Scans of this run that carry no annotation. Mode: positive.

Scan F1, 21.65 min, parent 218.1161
strong (>30%): 172.1170 190.0531
medium (5-30%): 136.1170 137.9781 144.0631 147.1311 148.0711 159.0141 161.0311 161.9980 164.1171 173.0840 175.1071 176.1111 177.0071 189.1311 191.0970 199.1981 200.1071 204.1471
weak (<5%): 134.0630

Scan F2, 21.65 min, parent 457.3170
strong (>30%): 421.3231 439.3511
medium (5-30%): 203.2221 213.1831 263.2291 273.1841 281.2731 299.2050 317.2421 335.2391 353.3121 371.3051 403.3371 422.3730 440.2541
weak (<5%): 159.1351 193.2121

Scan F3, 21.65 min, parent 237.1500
strong (>30%): 131.0731
medium (5-30%): 103.0441 132.0540 133.0540 159.0901 209.1960 219.1181

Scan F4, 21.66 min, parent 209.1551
strong (>30%): 131.0131
medium (5-30%): 103.0461 105.0830 132.0341 181.1381 191.1231

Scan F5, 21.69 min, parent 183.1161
strong (>30%): 138.1601 155.1491
medium (5-30%): 70.0401 127.1081

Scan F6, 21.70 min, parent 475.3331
strong (>30%): 416.2391 439.2841 457.3401
medium (5-30%): 371.3251 417.2991 421.3371 440.3751 443.8430 458.3121
weak (<5%): 353.2970 389.2250 403.3371 415.1620

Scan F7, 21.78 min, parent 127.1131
strong (>30%): 82.1111 99.1251
medium (5-30%): 70.0191 98.0820

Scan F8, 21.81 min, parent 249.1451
strong (>30%): 130.9981
medium (5-30%): 105.0791 131.9900

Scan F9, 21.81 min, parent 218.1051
strong (>30%): 172.1451 190.0971
medium (5-30%): 136.1151 138.0761 144.0941 147.0961 161.0821 162.0500 164.1641 173.0810 176.9880 189.0971 191.0431 200.1281 201.0421
weak (<5%): 133.9581 159.0041 166.0701 175.0621 199.2281

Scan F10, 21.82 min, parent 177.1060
strong (>30%): 93.9930 107.1230 121.0830 148.0530 148.9700 150.1801 159.0121 162.1341 162.9641
medium (5-30%): 79.0570 105.9070 108.1470 111.0210 118.8680 131.0660 131.9130 132.8991 133.9460 135.0890 157.9310 160.1280 161.0911 167.1780

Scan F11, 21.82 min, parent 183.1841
strong (>30%): 138.1471 155.1301
medium (5-30%): 70.0381 127.1160 139.1501 156.0971

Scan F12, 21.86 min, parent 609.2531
strong (>30%): 550.2610 551.2510
medium (5-30%): 536.2231 537.2400 549.2350 591.2300 592.2310
weak (<5%): 477.2650

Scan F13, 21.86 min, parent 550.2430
strong (>30%): 477.1960 491.2201 492.2350 535.2820
medium (5-30%): 478.1631 490.3421 505.2400 506.2341 536.2191
weak (<5%): 532.2361

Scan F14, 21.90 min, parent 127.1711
strong (>30%): 81.9781 99.0641
medium (5-30%): 70.0151 100.0931

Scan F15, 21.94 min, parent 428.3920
strong (>30%): 144.1081 341.2041 384.3661
medium (5-30%): 145.1040 162.1041 200.1061 342.1960 385.3420

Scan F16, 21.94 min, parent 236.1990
strong (>30%): 75.1051 86.9941 131.0611 144.0751
medium (5-30%): 83.0030 84.0601 85.0210 93.0371 103.0651 105.0400 132.0991 159.0371 159.9900 162.0221 218.1271
weak (<5%): 218.9111

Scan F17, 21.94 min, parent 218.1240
strong (>30%): 172.0681 190.1151
medium (5-30%): 121.1571 133.1381 136.1221 138.0510 144.0631 147.0860 161.1261 162.0711 164.0671 172.9181 175.1020 176.0481 177.1001 189.1931 191.0401 200.0951 201.0841
weak (<5%): 134.0780 145.1001 163.0670 199.1691

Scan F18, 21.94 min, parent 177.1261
strong (>30%): 133.9971 148.0170 149.0681 150.0401 162.0390 163.1851
medium (5-30%): 80.0550 90.9840 104.8910 106.0201 109.0170 121.0540 131.0780 132.0010 144.9910 159.1901 160.0210

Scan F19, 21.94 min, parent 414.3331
strong (>30%): 158.0121 176.0801 396.2870
medium (5-30%): 130.1270 133.0561 159.0461 231.1460 232.1391 304.2761 395.1151 397.2901 398.0821
weak (<5%): 221.2631 305.2721 368.1640

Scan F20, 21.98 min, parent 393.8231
strong (>30%): 165.0691 177.0971 209.0911 221.1331 258.8081 265.0710 266.1871 267.7111 289.8911 333.9021 370.8711
medium (5-30%): 121.1011 146.9980 159.0481 222.1451 235.0561 245.8311 250.1921 280.7881 288.8860 302.7371 309.1611 323.1750 332.9651 342.6891 365.1591 385.0391 385.7391

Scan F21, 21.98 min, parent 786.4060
strong (>30%): 769.4250
medium (5-30%): 235.2431 278.9801 323.1711 341.0910 367.1971 411.1750 429.2431 455.1821 473.1660 517.2680 667.3881 711.4550 768.4481 770.3801
weak (<5%): 561.2911

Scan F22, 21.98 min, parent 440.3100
strong (>30%): 144.0661 353.2801 396.3440
medium (5-30%): 144.9791 162.0881 200.1361 354.2861 397.3710 403.3000 421.3191 422.2341 423.2711
weak (<5%): 218.1361

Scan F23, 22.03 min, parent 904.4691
strong (>30%): 887.3550 888.4161
medium (5-30%): 295.1470 355.3410 441.3460 575.2310 622.3720 661.4430 667.2670 720.5660
weak (<5%): 265.1430 798.4580 799.2040 843.2910

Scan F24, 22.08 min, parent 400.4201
strong (>30%): 165.0840 221.2301 243.2001 265.0731
medium (5-30%): 155.9681 177.0591 209.1891 253.2411 315.0651 384.3040
weak (<5%): 133.0860 371.3460

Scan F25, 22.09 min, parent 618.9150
strong (>30%): 562.8080
medium (5-30%): 220.9820 273.7421 277.1381 301.7240 321.2810 574.7961 597.2151
weak (<5%): 259.1461 345.9061 355.2540

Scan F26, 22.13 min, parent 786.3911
strong (>30%): 769.4371
medium (5-30%): 235.0451 263.0800 279.0600 323.1351 367.2431 411.2050 429.2261 430.1340 441.1890 448.4410 505.3180 579.1740 605.3460 667.3690 770.3440
weak (<5%): 250.9390 260.9170 275.9610 295.0640 307.1180 341.2460 403.1370 472.1660 473.1370 755.2750

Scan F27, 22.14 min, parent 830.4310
strong (>30%): 812.6761 813.4070 814.2441
medium (5-30%): 235.1900 251.9880 263.0070 279.0531 309.1760 323.0821 341.0060 387.1030 455.1850 549.1800 561.3990 587.2080 594.3030 799.5320
weak (<5%): 343.1190

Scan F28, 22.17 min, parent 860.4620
strong (>30%): 843.3751
medium (5-30%): 485.1300 536.3430 563.0440 573.3580 711.9370 787.3990 799.5020 844.4711 845.1380
weak (<5%): 353.0361 471.6600 605.3360

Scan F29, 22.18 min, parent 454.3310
strong (>30%): 144.1381 367.2861 410.3541
medium (5-30%): 145.0771 162.0631 200.1370 363.7541 368.2560 411.3700

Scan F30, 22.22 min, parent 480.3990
strong (>30%): 144.0891 200.0841 393.2940 436.3641 437.3841
medium (5-30%): 145.0501 162.1081 218.1421 394.2791

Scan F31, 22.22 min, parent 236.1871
strong (>30%): 75.0101 87.0411 131.1101 144.1070
medium (5-30%): 84.1080 85.0200 103.0680 112.9960 145.0950 159.1340 161.9660 190.1160
weak (<5%): 106.0730

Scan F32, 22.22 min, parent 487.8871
strong (>30%): 431.1581 431.8361
medium (5-30%): 324.7860 432.5011
weak (<5%): 323.3911

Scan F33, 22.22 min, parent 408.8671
strong (>30%): 165.0801 267.7451 400.3141
medium (5-30%): 121.0570 133.0991 146.0511 177.0551 195.0611 199.0220 209.1311 209.9860 221.0330 243.2251 244.2001 253.2050 265.1841 271.1250 273.7451 288.0400 289.7831 295.9861 297.1310 309.1630 353.2391 356.0871 364.6501 386.7910
weak (<5%): 175.2000

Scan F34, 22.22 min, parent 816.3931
strong (>30%): 799.4280
medium (5-30%): 309.2910 397.3671 441.4040 447.2951 693.3461 800.3961
weak (<5%): 452.0650 530.3510 649.5880

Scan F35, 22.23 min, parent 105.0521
strong (>30%): 77.0180 79.0120
medium (5-30%): 78.0191

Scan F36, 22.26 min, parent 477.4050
strong (>30%): 459.3681
medium (5-30%): 423.3401 441.3790 460.3401

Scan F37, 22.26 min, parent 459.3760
strong (>30%): 423.3311 441.3791
medium (5-30%): 183.1951 211.1571 271.3031 275.2321 343.2950 355.3411 373.3170 405.3300 424.2961 442.3541
weak (<5%): 255.2371 374.2401

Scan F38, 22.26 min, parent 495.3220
strong (>30%): 459.3850 477.3451
medium (5-30%): 423.3690 441.3621

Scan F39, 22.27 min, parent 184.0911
strong (>30%): 86.0831
medium (5-30%): 59.9691 124.9551
weak (<5%): 71.0940

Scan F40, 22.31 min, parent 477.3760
strong (>30%): 459.3440
medium (5-30%): 423.3981 441.3741 460.2701
weak (<5%): 445.8291

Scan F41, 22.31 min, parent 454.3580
strong (>30%): 144.1271 367.2970 410.3491
medium (5-30%): 145.0561 162.1390 200.1671 363.7720 368.2310 408.6931 411.2561 437.1380

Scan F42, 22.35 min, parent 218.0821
strong (>30%): 172.0911 190.0540
medium (5-30%): 136.1311 138.0431 144.0711 162.0741 164.0501 166.1050 173.0870 175.0521 177.0081 189.1731 191.0961 200.0270 201.1071
weak (<5%): 146.9981 159.0501

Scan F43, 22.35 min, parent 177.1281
strong (>30%): 134.0340 135.0511 148.0331 149.0910 163.0370
medium (5-30%): 91.9840 108.1351 118.8890 120.9590 130.9810 133.0941 135.9390 137.0580 147.1580 151.9570 158.9910 161.1670 161.9781

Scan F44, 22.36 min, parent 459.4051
strong (>30%): 423.3911 441.3621
medium (5-30%): 211.2001 343.3011 355.2810 373.3031 401.3441 424.2801 442.3381
weak (<5%): 183.2181 255.2701 265.2220 271.1821 405.3860

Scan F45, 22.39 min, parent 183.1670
strong (>30%): 138.1111 155.1380
medium (5-30%): 70.0400 127.0821 139.1200 156.0981

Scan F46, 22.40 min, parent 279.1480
strong (>30%): 251.0831 264.1421
medium (5-30%): 252.1790 263.0591 265.1050 266.2050
weak (<5%): 149.0191

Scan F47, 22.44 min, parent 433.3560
strong (>30%): 415.3201
medium (5-30%): 153.0050 171.0550 416.3480
weak (<5%): 295.0430

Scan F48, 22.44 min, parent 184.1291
strong (>30%): 86.0691 125.0041
medium (5-30%): 59.9911 87.0951
weak (<5%): 71.0861

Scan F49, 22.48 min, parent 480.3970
strong (>30%): 144.1331 200.1581 393.2860 436.3811
medium (5-30%): 145.0710 162.1611 218.1570 394.2591 437.2981

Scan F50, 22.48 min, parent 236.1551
strong (>30%): 131.1151 218.1161
medium (5-30%): 75.1000 87.0381 92.9930 101.1121 103.1081 105.0601 113.1540 144.1180 159.1001 162.1160 190.1880
weak (<5%): 73.0490

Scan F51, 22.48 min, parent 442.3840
strong (>30%): 144.1151 355.2900 398.4081
medium (5-30%): 145.1611 162.0961 200.1361 356.2410 399.4101
weak (<5%): 423.5181

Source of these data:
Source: Trichophyton erinacei
Acquired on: Orbitrap Fusion
Study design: Culture broth extracts of the dermatophyte Trichophyton erinacei type strain were profiled by LC-MS and molecular networking to detect beta-lactam antibiotics. A pure penicillin G standard was run for comparison.
Sample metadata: extract: HP-20 resin, acetone eluate; material: culture broth extract; medium: Sabouraud dextrose broth; strain: IMI 101051
Project: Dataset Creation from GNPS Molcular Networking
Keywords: Hedgehog, Trichophyton, Benzylpenicillin
MassIVE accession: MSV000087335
